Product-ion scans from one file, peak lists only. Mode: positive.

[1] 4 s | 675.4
Strong (over 25%) at m/z 548.6,556.6,558.5,606.5,615.2,616.5,656.4,657.4.
Weak (up to 25%) at m/z 364.2,419.3,433.3,447.3,538.6,545.4,546.5,555.8,559.1,559.9,608.3,614.3,618.0,628.3,630.1,631.5,632.2,638.6,639.3,645.6,646.5,648.4,649.5,658.3,662.4,665.2.

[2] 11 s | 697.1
Strong (over 25%) at m/z 311.3,472.5,570.5,571.5,578.6,579.7,580.5,581.7,628.5,636.4,637.4,638.4,639.4,650.0,653.3,654.4,659.3,660.1,677.6,678.4,679.2,682.7.
Weak (up to 25%) at m/z 568.5,572.5,576.4,577.7,627.6,650.8,652.3,660.8,661.5,670.3,676.2,677.0,680.1,686.2.

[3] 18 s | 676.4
Strong (over 25%) at m/z 338.2.
Weak (up to 25%) at m/z 303.3,321.3,339.3,419.3,433.3,442.9,447.3,538.7,545.5,546.5,548.7,550.6,556.5,557.2,557.8,558.6,559.5,560.6,606.7,607.6,608.5,615.3,616.4,617.5,618.6,629.3,630.3,633.5,638.4,639.6,640.6,648.4,657.4,658.5,659.4.

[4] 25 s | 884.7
Strong (over 25%) at m/z 758.5,766.5,767.4,768.5,813.1,816.4,825.3,826.2,826.8,837.0,839.2,840.5,844.5,847.5,848.3,854.2,856.9,862.5,864.0,865.3,865.9,866.5,867.4,868.1,868.7,870.5,871.1,872.0.
Weak (up to 25%) at m/z 627.6,814.8,815.5,824.0,856.4,857.5,860.2,869.5.

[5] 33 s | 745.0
Strong (over 25%) at m/z 489.2,603.5,626.6,628.2,676.4,684.4,685.4,686.3,701.4,725.6,726.5,727.3.
Weak (up to 25%) at m/z 461.4,504.4,573.5,618.6,629.0,683.5,687.2,698.2,698.8,702.4,707.9,708.7,715.2,716.3,721.2,722.2,724.2,728.0,728.6,730.1,731.3,732.6,734.8,735.4.

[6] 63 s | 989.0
Strong (over 25%) at m/z 930.5,931.2,939.1,943.5,952.3,954.3,960.6,963.6,964.3,966.6,968.2,969.5,970.5,971.3,971.9,972.6,973.3,974.7.
Weak (up to 25%) at m/z 923.9,944.4,946.3,951.0,954.9,957.6,967.4,974.0.

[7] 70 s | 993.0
Strong (over 25%) at m/z 875.1,876.6,930.9,933.5,945.8,955.5,956.3,957.7,962.7,963.6,965.0,965.7,966.7,967.5,969.6,970.7,971.7,973.6,974.5,975.3,976.2,977.2,978.3.
Weak (up to 25%) at m/z 833.2,873.3,874.2,902.5,934.4,936.1,946.5,947.6,954.7,960.2,961.9,964.4,968.3.

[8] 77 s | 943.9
Strong (over 25%) at m/z 808.3,816.3,824.3,825.6,826.3,828.1,828.7,857.5,874.5,884.3,886.0,896.5,897.2,904.7,905.8,906.5,911.4,912.3,916.5,917.6,919.1,920.9,921.8,922.9,923.5,924.3,925.9,929.5,930.0,930.6.
Weak (up to 25%) at m/z 814.6,873.9,886.7,914.8,925.3,927.1.

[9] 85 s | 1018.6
Strong (over 25%) at m/z 902.4,959.5,965.7,972.9,982.2,988.6,992.1,995.2,997.1,999.3,1000.3.
Weak (up to 25%) at m/z 782.5,855.9,890.5,899.4,900.4,901.2,903.1,906.0,941.4,943.4,944.4,950.4,960.3,979.7,980.9,986.5,989.6,993.4,994.3,996.4,1001.6,1006.3.

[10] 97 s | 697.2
Strong (over 25%) at m/z 311.2,360.3,578.7,579.8,580.7,638.0,639.3,678.4,679.3,680.4.
Weak (up to 25%) at m/z 312.3,358.9,472.5,568.5,570.5,577.7,581.6,582.3,628.6,629.5,636.4,638.6,640.4,650.6,651.6,653.4,654.5,655.3,658.5,659.5,660.3,660.9,661.7,669.9,677.5,681.2.

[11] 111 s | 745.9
Strong (over 25%) at m/z 489.3,573.4,628.4,727.5.
Weak (up to 25%) at m/z 391.3,392.3,407.4,408.3,461.3,475.3,490.4,503.3,517.4,551.4,574.4,587.5,603.5,604.5,615.4,626.9,629.1,629.6,630.4,676.6,678.5,685.4,686.6,687.5,688.4,699.4,701.4,703.4,708.8,709.8,726.7,728.5.

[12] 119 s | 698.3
Strong (over 25%) at m/z 311.2,360.2.
Weak (up to 25%) at m/z 312.4,361.2,425.3,439.3,445.2,453.3,466.1,472.5,473.5,551.5,570.7,572.2,580.7,581.3,581.9,582.7,628.8,630.5,638.5,639.3,640.4,641.3,652.5,655.4,660.9,661.8,662.7,670.4,671.0,678.7,679.4,680.4,681.4,682.3.

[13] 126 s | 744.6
Strong (over 25%) at m/z 390.3,406.3,489.4,603.5,626.6,628.4,676.4,685.5,725.5,726.5,727.4.
Weak (up to 25%) at m/z 374.3,391.3,407.3,461.3,475.3,487.3,503.4,515.4,517.4,573.4,613.5,615.5,618.6,627.5,683.5,684.4,686.5,697.6,698.4,699.4,701.4,707.4,708.6,714.4,715.2.

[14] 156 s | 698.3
Strong (over 25%) at m/z 472.5,580.8,582.6,638.5,639.4,640.4,654.3,679.4,680.4,681.3.
Weak (up to 25%) at m/z 311.3,581.7,628.6,644.8,653.4,662.5,663.5,670.0,677.0,682.5,686.6,687.4,687.9,688.5.

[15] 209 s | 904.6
Strong (over 25%) at m/z 727.3,783.4,788.4,816.4,834.9,835.5,836.3,845.3,846.3,848.0,857.0,857.8,858.8,859.7,862.1,867.2,868.1,870.7,873.6,875.3,877.1,878.0,879.3,880.5,882.1,883.0,883.8,884.6,885.4,886.1,887.0,887.9,888.7,889.3,890.0,891.1.

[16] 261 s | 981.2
Strong (over 25%) at m/z 863.7,921.5,922.4,930.6,944.3,945.3,946.4,948.4,951.5,957.5,958.1,958.7,959.5,960.5,961.6,962.5,963.4,964.5,965.4,966.3.
Weak (up to 25%) at m/z 849.4,891.7,923.9,931.5,934.8,935.5,937.0,939.0,940.6,941.9,942.6,949.2,956.3,957.0,967.2.

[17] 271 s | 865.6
Strong (over 25%) at m/z 746.5,748.5,796.3,805.4,806.4,807.6,808.5,828.4,846.2,847.3,848.4,849.8,852.7.
Weak (up to 25%) at m/z 738.5,747.6,750.5,780.7,793.5,797.1,801.3,804.4,817.9,822.8,826.3,829.4,830.5,837.7,840.7,841.7,843.0,845.3,849.1,850.8,851.8,853.5,854.0.

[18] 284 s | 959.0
Strong (over 25%) at m/z 782.5,784.4,836.6,840.4,841.4,842.5,847.4,877.4,890.3,900.3,906.6,915.8,921.3,922.2,927.2,930.0,931.0,932.0,934.3,935.1,936.0,937.3,938.0,938.8,939.6,940.4,941.0,941.7,943.8,944.6,945.8.
Weak (up to 25%) at m/z 839.4,899.5,908.7,912.4,920.4.

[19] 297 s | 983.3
Strong (over 25%) at m/z 798.3,854.1,857.4,863.4,864.4,866.2,892.0,893.8,914.3,922.4,923.4,924.4,934.4,935.2,938.4,939.3,944.5,945.4,946.3,947.2,950.9,952.5,958.3,960.3,961.6,963.0,963.6,964.5,965.5,966.5,967.4,969.3,969.9.
Weak (up to 25%) at m/z 910.3.

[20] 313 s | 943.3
Strong (over 25%) at m/z 823.7,824.6,825.9,826.7,841.5,872.4,879.1,892.2,895.6,904.2,906.5,908.5,909.6,912.5,913.4,915.6,916.7,917.5,919.9,920.8,921.4,922.7,924.0,924.6,925.4,926.3,926.8,927.4,928.2.

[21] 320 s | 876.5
Strong (over 25%) at m/z 758.7,760.5,762.5,807.9,808.6,812.6,815.6,816.6,817.3,818.5,819.4,829.3,830.0,837.0,846.5,847.6,850.9,852.4,854.1,856.0,857.0,857.7,858.3,858.8,859.6,861.5,863.3,863.9,864.8.
Weak (up to 25%) at m/z 757.9,771.1,811.5,816.1,833.5,844.9,862.6.

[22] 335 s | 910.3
Strong (over 25%) at m/z 769.4,835.2,840.5,842.2,848.9,850.5,851.2,853.7,855.3,856.7,863.3,866.7,873.8,874.4,875.1,876.2,878.4,879.1,879.7,880.4,881.0,882.8,885.2,886.0,887.1,888.8,889.6,890.4,891.0,891.7,892.5,893.5,895.0,895.7,896.3,897.7.

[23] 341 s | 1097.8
Strong (over 25%) at m/z 978.6,980.5,1012.5,1028.4,1071.7,1077.5,1078.3,1079.4,1079.9,1080.6,1081.3,1085.3.
Weak (up to 25%) at m/z 918.6,922.8,972.8,976.0,983.5,1014.2,1020.6,1022.4,1029.5,1045.2,1046.4,1050.0,1052.0,1053.6,1057.4,1058.2,1068.2,1069.1,1073.9,1074.4,1076.2,1082.0,1082.6,1083.3.

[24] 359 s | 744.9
Strong (over 25%) at m/z 489.4,603.5,628.5,684.4,701.4,715.1,725.7,726.5,727.5.
Weak (up to 25%) at m/z 390.3,406.4,487.3,504.3,517.4,530.4,585.5,602.5,613.3,626.6,627.7,676.4,683.5,685.3,686.5,700.4,702.4,705.9,708.6,714.5,720.4,722.2,724.4,729.2,731.4,732.7,735.4.

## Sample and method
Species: Homo sapiens, Escherichia coli
Instrument: LTQ FT
Sample: method: nanoDESI scan range 600-1200 m/z; time: 24 hours; treatment: E. coli co-culture; material: A549 epithelial cells
Data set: A549 Epithelial cell Bacteria Interaction NanoDESI-MS/MS
